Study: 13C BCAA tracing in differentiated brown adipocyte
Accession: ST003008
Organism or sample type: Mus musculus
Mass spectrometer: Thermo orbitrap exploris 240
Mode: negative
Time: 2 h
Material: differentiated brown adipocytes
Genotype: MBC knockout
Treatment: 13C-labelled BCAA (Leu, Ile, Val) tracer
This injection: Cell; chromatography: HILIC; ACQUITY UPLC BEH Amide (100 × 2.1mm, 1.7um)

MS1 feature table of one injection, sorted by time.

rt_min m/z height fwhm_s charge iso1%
4.03 115.0038 2.5e6 6 - -
4.03 151.0613 2.4e6 14 - -
4.03 452.2783 1.3e6 3 1 23
4.05 98.0248 2.8e6 15 - -
4.06 450.2626 1.0e6 4 1 20
4.07 141.0170 1.4e6 8 - -
4.09 134.0473 2.1e6 11 1 5
4.09 112.9857 1.4e6 8 - -
4.10 98.0248 1.6e6 4 - -
4.19 115.0038 1.2e6 4 - -
4.20 146.9660 2.2e6 6 - -
4.27 89.0244 1.1e6 8 - -
4.28 112.9857 1.4e6 5 - -
4.28 209.9491 1.3e6 26 - -
4.31 141.0170 1.4e6 8 - -
4.36 141.0171 1.4e6 5 - -
4.38 146.9660 2.3e6 22 - -
4.38 90.0278 1.6e6 5 - -
4.40 151.0613 2.3e6 12 - -
4.41 89.0244 3.2e8 3 1 4
4.41 187.0420 4.4e7 5 1 9
4.41 179.0562 1.9e6 4 1 12
4.43 202.0788 2.0e8 5 1 14
4.43 186.0457 1.1e7 5 1 1
4.43 201.0382 2.0e6 5 1 8
4.44 89.0265 1.2e6 7 - -
4.45 151.0613 2.4e6 23 - -
4.45 115.0037 1.9e6 18 - -
4.47 89.0244 1.7e8 4 - -
4.50 89.0244 6.4e7 8 - -
4.65 141.0170 1.5e6 13 - -
4.66 187.0420 2.4e6 3 1 8
4.71 89.0244 6.1e6 8 - -
4.72 115.0037 1.5e6 10 - -
4.78 141.0170 1.5e6 8 - -
4.78 115.0038 1.0e6 3 - -
4.80 89.0244 3.9e6 4 - -
4.80 115.0037 9.8e5 11 - -
4.82 185.0126 1.5e6 3 - -
4.88 89.0245 2.9e6 3 - -
4.96 164.0717 3.4e7 4 1 10
4.96 112.9857 1.7e6 8 - -
4.96 171.1156 1.0e6 3 1 4
4.97 203.0824 1.1e7 3 1 5
4.97 172.1219 7.7e6 3 1 9
4.97 151.0613 2.2e6 12 - -
4.97 146.9660 2.2e6 18 - -
5.04 134.0473 2.0e6 37 1 6
5.06 136.1075 4.3e7 3 1 0
5.06 89.0244 4.2e6 12 - -
5.06 216.0878 1.6e6 3 1 9
5.06 215.0329 1.2e6 7 1 6
5.06 261.0552 9.4e5 6 1 10
5.07 136.1075 4.8e7 5 1 0
5.07 130.0875 2.7e6 5 1 7
5.07 135.1043 2.5e6 4 1 16
5.07 242.0519 1.1e6 7 1 6
5.07 218.1105 1.1e6 5 - -
5.11 112.9857 1.8e6 7 - -
5.14 89.0244 3.5e6 4 - -
5.14 151.0613 2.3e6 14 - -
5.15 437.2139 2.9e7 3 1 19
5.15 281.0992 2.5e7 5 1 10
5.15 219.1068 7.9e6 4 - -
5.15 303.0812 1.4e6 4 1 10
5.15 300.1066 1.1e6 9 1 13
5.15 459.1960 1.1e6 3 1 24
5.18 141.0170 1.8e6 13 - -
5.18 112.9857 1.7e6 12 - -
5.18 272.0625 1.1e6 4 - -
5.22 437.2140 2.7e7 3 1 20
5.23 202.0788 1.3e8 4 1 14
5.23 218.1034 1.1e8 4 1 10
5.23 136.1075 4.4e7 5 1 0
5.23 254.0802 4.1e6 5 1 9
5.23 151.0614 2.2e6 9 - -
5.23 322.0774 1.1e6 4 - -
5.25 136.1075 5.9e7 5 1 0
5.25 89.0244 4.4e6 6 - -
5.25 135.1043 3.1e6 4 1 12
5.25 130.0874 2.3e6 4 1 9
5.25 164.0717 1.5e6 4 - -
5.25 222.1348 1.2e6 4 1 11
5.30 89.0244 8.5e6 4 - -
5.30 146.9660 1.7e6 7 - -
5.32 217.0031 2.0e6 22 - -
5.32 141.0170 1.8e6 7 - -
5.32 112.9857 1.7e6 5 - -
5.33 89.0244 6.8e6 8 - -
5.33 272.0712 2.6e6 6 1 11
5.35 151.0614 1.6e6 4 - -
5.36 146.9660 1.9e6 12 - -
5.39 148.0438 3.9e6 4 1 5
5.42 89.0244 8.7e6 5 - -
5.42 289.1018 4.1e6 4 1 17
5.42 333.0918 1.9e6 4 1 18
5.42 112.9857 1.8e6 9 - -
5.43 141.0170 1.9e6 7 - -
5.47 217.0031 2.3e6 18 - -
5.50 112.9856 1.6e6 4 - -
5.51 307.1124 2.4e6 8 1 16
5.51 151.0612 1.6e6 3 - -
5.54 141.0170 2.1e6 8 - -
5.54 136.1075 1.4e6 5 - -
5.57 112.9856 1.7e6 9 - -
5.60 499.0514 2.7e6 4 1 10
5.60 151.0612 1.9e6 6 - -
5.60 624.0663 1.3e6 4 1 15
5.60 749.0810 9.9e5 4 1 25
5.61 124.0074 7.7e7 4 1 2
5.61 304.0709 2.2e7 5 1 9
5.61 249.0221 9.9e6 4 1 4
5.61 143.0350 1.8e6 4 - -
5.61 119.9761 1.6e6 4 - -
5.63 124.0074 7.0e7 5 1 2
5.63 121.0884 5.2e6 3 - -
5.63 180.0662 2.2e6 3 1 17
5.63 120.0295 1.2e6 3 - -
5.64 113.0245 3.2e6 5 - -
5.64 271.0041 3.0e6 7 - -
5.64 206.0104 9.8e5 3 - -
5.64 116.0717 9.5e5 3 1 13
5.66 202.0788 4.0e7 11 1 15
5.66 360.1295 2.9e7 4 1 16
5.66 180.0666 1.4e7 4 1 3
5.66 301.1520 1.1e7 4 1 6
5.66 135.0299 2.5e6 4 1 4
5.66 383.1221 1.5e6 3 - -
5.66 128.0353 1.4e6 3 1 8
5.66 181.0698 1.1e6 4 1 4
5.66 327.0634 9.7e5 3 - -
5.67 121.0885 4.3e7 4 - -
5.67 89.0244 1.7e7 11 - -
5.67 242.0518 1.3e7 16 1 7
5.67 119.0350 3.8e6 10 - -
5.67 135.0298 2.2e6 3 1 4
5.67 146.0459 1.9e6 4 1 7
5.67 262.0697 1.7e6 4 1 10
5.67 120.0852 1.6e6 3 1 15
5.68 308.0989 3.4e6 5 1 14
5.70 101.0244 4.0e6 9 - -
5.70 120.0295 2.6e6 5 1 10
5.70 224.0677 9.9e5 3 - -
5.71 113.0245 4.9e6 7 1 8
5.71 71.0139 4.6e6 10 1 6
5.71 217.0031 2.5e6 5 - -
5.71 180.0595 2.2e6 9 - -
5.73 215.0328 2.7e7 10 1 7
5.73 89.0244 1.4e7 5 1 5
5.73 161.0455 6.8e6 10 1 8
5.73 141.0169 2.9e6 6 - -
5.73 289.0614 2.1e6 5 1 10
5.74 224.0677 2.5e6 3 1 11
5.74 171.0663 1.2e6 3 1 9
5.76 179.0561 4.4e7 9 1 7
5.76 367.1049 1.8e7 10 1 13
5.76 239.0773 1.1e7 11 1 9
5.76 119.0350 6.7e6 3 1 4
5.76 366.1085 4.8e6 10 1 13
5.76 359.1190 4.5e6 5 1 13
5.76 143.0350 4.4e6 9 1 6
5.76 141.0170 3.3e6 11 - -
5.76 217.0031 2.9e6 6 1 7
5.76 547.1687 2.5e6 9 1 20
5.76 151.0612 1.9e6 20 - -
5.76 131.0350 1.8e6 10 1 6
5.76 87.0087 1.4e6 5 1 3
5.76 149.0456 1.3e6 10 1 6
5.76 253.0566 1.3e6 6 1 10
5.76 72.9931 9.6e5 8 - -
5.77 89.0244 1.9e7 5 1 3
5.77 287.0522 2.5e6 7 1 13
5.77 181.0288 2.1e6 4 1 7
5.80 89.0243 4.8e6 3 - -
5.80 121.0886 3.9e6 3 - -
5.80 112.9856 1.6e6 9 - -
5.83 135.0299 2.3e6 4 - -
5.87 112.9856 1.5e6 8 1 2
5.94 142.9752 1.5e6 2 1 6
5.95 219.0655 9.3e5 4 - -
5.97 156.9908 1.7e8 5 1 2
5.97 202.0788 4.4e7 5 1 14
5.97 352.9444 2.8e7 3 1 8
5.97 450.9218 1.4e7 3 1 11
5.97 254.9680 1.1e7 3 1 7
5.97 157.9942 7.8e6 4 1 15
5.97 548.8990 5.2e6 3 1 13
5.97 310.9345 2.3e6 5 1 8
5.97 408.9110 2.3e6 3 1 8
5.97 646.8761 1.9e6 3 1 13
5.97 506.8884 1.0e6 3 1 15
5.98 151.0613 2.1e6 3 - -
6.00 134.0473 3.0e6 3 1 6
6.00 121.0885 1.0e6 4 - -
6.03 89.0244 2.1e6 5 - -
6.03 112.9856 1.3e6 13 - -
6.07 141.0170 3.7e6 17 - -
6.10 89.0244 2.0e6 5 - -
6.17 89.0244 2.1e6 8 - -
6.24 165.0404 1.6e6 6 1 5
6.25 141.0170 7.4e6 18 - -
6.31 89.0244 1.9e6 5 - -
6.33 89.0244 2.0e6 19 - -
6.38 245.0432 3.7e6 4 1 7
6.38 151.0612 1.8e6 24 - -
6.38 146.9660 1.3e6 12 - -
6.38 158.0095 9.4e5 3 - -
6.40 88.0404 3.6e6 3 1 6
6.40 127.0015 1.1e6 3 - -
6.40 195.0510 9.8e5 5 - -
6.42 130.0622 1.4e6 3 - -
6.42 155.0018 1.2e6 27 - -
6.43 212.0653 3.2e6 3 - -
6.43 99.0063 2.8e6 6 - -
6.43 294.0686 1.3e6 3 - -
6.43 328.9845 1.2e6 9 - -
6.43 376.0711 1.1e6 3 - -
6.43 170.0434 1.1e6 5 - -
6.45 141.0170 3.3e8 6 1 4
6.45 633.0354 2.4e7 4 1 17
6.45 656.9968 7.2e6 4 1 12
6.45 492.9904 4.6e6 4 1 12
6.45 410.9870 3.6e6 6 1 12
6.45 697.9983 2.0e6 3 - -
6.45 533.9923 1.6e6 4 - -
6.45 209.0044 1.5e6 4 - -
6.45 750.9804 1.4e6 4 - -
6.45 591.0250 1.3e6 4 1 12
6.45 668.9775 1.3e6 4 2 43
6.45 686.0177 1.1e6 3 - -
6.45 124.0016 1.1e6 6 - -
6.45 780.0014 9.6e5 3 - -
6.46 202.0788 1.8e8 4 1 15
6.46 305.0232 1.7e8 4 1 9
6.46 387.0257 1.3e8 4 1 11
6.46 223.0200 9.7e7 4 1 7
6.46 469.0291 7.5e7 4 1 13
6.46 551.0324 4.4e7 4 1 16
6.46 715.0386 1.4e7 4 1 19
6.46 345.0151 9.8e6 5 1 9
6.46 574.9937 7.2e6 4 1 14
6.46 263.0126 6.9e6 6 1 6
6.46 427.0184 6.2e6 5 1 14
6.46 509.0217 4.6e6 4 1 11
6.46 797.0419 4.4e6 4 - -
6.46 739.0000 4.1e6 4 1 19
6.46 291.0076 3.6e6 4 1 9
6.46 373.0101 2.9e6 4 - -
6.46 821.0030 2.6e6 4 1 31
6.46 615.9955 2.6e6 3 1 16
6.46 455.0134 1.9e6 4 - -
6.46 537.0168 1.6e6 4 - -
6.46 709.9789 1.5e6 4 2 45
6.46 791.9823 1.2e6 4 - -
6.46 627.9758 1.1e6 5 2 39
6.46 594.9901 1.0e6 4 - -
6.48 200.0541 2.1e7 3 1 7
6.48 282.0572 4.5e6 3 1 9
6.48 364.0597 4.0e6 3 - -
6.48 181.0094 3.8e6 6 1 5
6.48 446.0632 3.4e6 3 - -
6.48 528.0664 1.8e6 3 - -
6.49 118.0510 9.1e6 3 1 7
6.49 127.0013 4.0e6 3 - -
6.49 263.0973 2.3e6 3 1 9
6.49 246.9812 1.3e6 10 - -
6.49 179.0381 9.9e5 6 - -
6.50 195.0510 1.3e6 4 - -
6.50 203.0286 1.2e6 14 - -
6.53 118.0510 4.9e6 12 1 13
6.59 103.0037 1.2e6 3 - -
6.60 74.0247 1.2e6 2 1 8
6.63 74.0247 5.1e6 5 1 2
6.63 146.9660 1.5e6 9 - -
6.63 172.9579 9.9e5 12 - -
6.64 74.0248 3.4e6 4 1 3
6.67 88.0404 1.1e6 4 1 3
6.70 145.0143 4.0e6 5 1 12
6.70 117.0468 1.3e6 4 - -
6.71 146.9660 1.3e6 6 - -
6.80 145.0619 8.2e6 4 - -
6.80 313.1131 1.4e6 4 1 20
6.80 230.0395 1.4e6 5 1 11
6.80 227.0650 1.1e6 5 1 13
6.81 89.0244 1.8e6 18 - -
6.82 115.0037 1.1e7 3 1 7
6.85 104.0353 5.8e6 3 1 3
6.85 103.0037 2.0e6 9 1 7
6.85 189.0129 1.3e6 4 1 3
6.88 101.0244 1.8e6 3 - -
6.88 195.0510 1.1e6 5 1 6
6.91 101.0244 5.8e6 4 - -
6.96 117.0194 2.6e6 3 1 11
7.00 316.1168 4.0e6 3 1 12
7.07 147.0300 6.9e6 3 1 11
7.07 267.0722 5.6e6 4 1 11
7.07 151.0612 2.0e6 36 - -
7.07 129.0194 9.6e5 3 1 11
7.09 239.0772 1.6e8 4 1 9
7.09 179.0561 1.3e8 3 1 2
7.09 202.0788 7.0e7 3 1 14
7.09 215.0328 1.3e7 4 1 6
7.09 174.0408 8.2e6 3 1 17
7.09 242.0518 5.1e6 3 1 6
7.09 141.0170 4.5e6 6 - -
7.09 359.1190 3.7e6 3 1 14
7.09 367.1049 3.7e6 4 1 11
7.09 161.0455 3.6e6 4 1 6
7.09 225.0617 2.2e6 4 1 7
7.09 284.0988 2.0e6 3 1 9
7.09 154.0622 1.8e6 3 1 7
7.09 104.0353 1.5e6 3 - -
7.09 182.0223 1.5e6 3 - -
7.09 298.1145 1.1e6 4 1 14
7.09 547.1688 1.0e6 3 - -
7.09 195.0510 1.0e6 4 1 9
7.09 223.0201 9.9e5 4 1 7
7.12 296.0518 2.1e6 3 - -
7.13 101.0244 1.1e6 6 - -
7.15 146.0459 2.6e7 4 1 13
7.15 315.0812 2.2e6 3 1 26
7.15 128.0354 1.6e6 4 1 15
7.15 562.0921 1.2e6 4 1 23
7.15 317.0879 1.0e6 2 1 21
7.15 102.0561 1.0e6 3 - -
7.15 112.9856 9.7e5 13 - -
7.16 304.0611 3.3e6 4 1 12
7.17 133.0142 2.3e6 2 - -
7.19 306.0766 2.3e7 4 1 11
7.19 328.0586 1.9e6 5 1 10
7.19 635.1426 1.0e6 3 1 19
7.21 115.0037 2.0e6 5 1 7
7.23 89.0244 2.1e6 13 - -
7.24 133.0143 6.2e7 6 1 0
7.24 134.0176 4.2e6 3 1 13
7.24 275.0217 1.4e6 3 1 12
7.24 236.9880 1.4e6 6 1 7
7.24 314.9654 1.0e6 4 1 6
7.26 287.0498 1.8e6 5 1 12
7.30 89.0244 1.9e6 6 - -
7.31 115.0037 9.3e5 7 - -
7.46 89.0244 1.8e6 11 - -
7.48 321.0876 3.7e6 3 1 11
7.56 89.0244 1.8e6 4 - -
7.60 194.9059 1.4e6 19 - -
7.62 173.0091 6.9e6 6 1 13
7.62 129.0194 1.5e6 5 1 17
7.62 346.0553 1.0e6 7 1 10
7.63 190.0350 2.7e6 3 - -
7.63 89.0244 2.1e6 4 - -
7.63 187.0249 2.0e6 3 - -
7.64 202.0788 2.3e7 3 1 14
7.64 151.0612 2.1e6 52 - -
7.64 216.9094 2.0e6 3 - -
7.64 98.9559 1.3e6 4 - -
7.66 96.9601 2.8e7 3 - -
7.66 174.9374 2.8e6 4 - -
7.66 89.0244 2.0e6 7 - -
7.66 704.0420 1.2e6 4 - -
7.67 606.0746 6.3e6 4 1 20
7.67 268.9739 3.8e6 3 - -
7.67 190.0349 3.6e6 3 1 7
7.67 187.0249 2.8e6 3 1 10
7.67 266.9583 2.1e6 3 - -
7.67 252.9148 1.1e6 5 - -
7.69 171.0064 3.2e6 2 1 3
7.71 662.1020 6.1e6 3 1 24
7.74 133.0143 4.4e6 11 - -
7.75 333.0594 1.3e7 3 1 10
7.78 141.0170 1.3e6 22 - -
7.78 235.9536 1.0e6 5 - -
7.82 325.0349 1.9e6 4 1 10
7.84 565.0478 1.2e7 3 1 19
7.84 210.0285 6.3e6 3 1 4
7.84 212.9806 2.6e6 3 - -
7.84 421.0641 2.3e6 3 1 8
7.84 232.0105 1.1e6 6 1 5
7.84 78.9590 1.1e6 4 - -
7.84 96.9696 9.4e5 4 - -
7.85 89.0244 1.9e6 12 - -
7.85 291.9630 1.9e6 3 - -
7.86 208.0454 2.4e6 7 1 7
7.86 205.0354 1.7e6 8 1 9
7.89 133.0143 3.1e6 8 - -
7.89 445.0529 1.1e6 3 1 11
7.91 289.0679 1.0e6 3 1 11
7.93 337.0826 2.6e6 4 1 12
7.93 172.9579 1.1e6 5 - -
7.99 89.0244 1.8e6 5 - -
8.00 235.9536 1.3e6 17 - -
8.02 141.0170 1.4e6 28 - -
8.02 172.9579 1.3e6 12 - -
8.10 154.9751 3.3e6 6 1 2
8.10 208.0454 2.9e6 12 1 7
8.10 133.0143 2.6e6 12 - -
8.10 194.9058 2.3e6 23 - -
8.10 205.0354 1.6e6 30 1 9
8.10 232.9525 1.4e6 8 1 5
8.18 191.0197 1.3e7 7 1 12
8.20 155.0018 9.7e5 41 - -
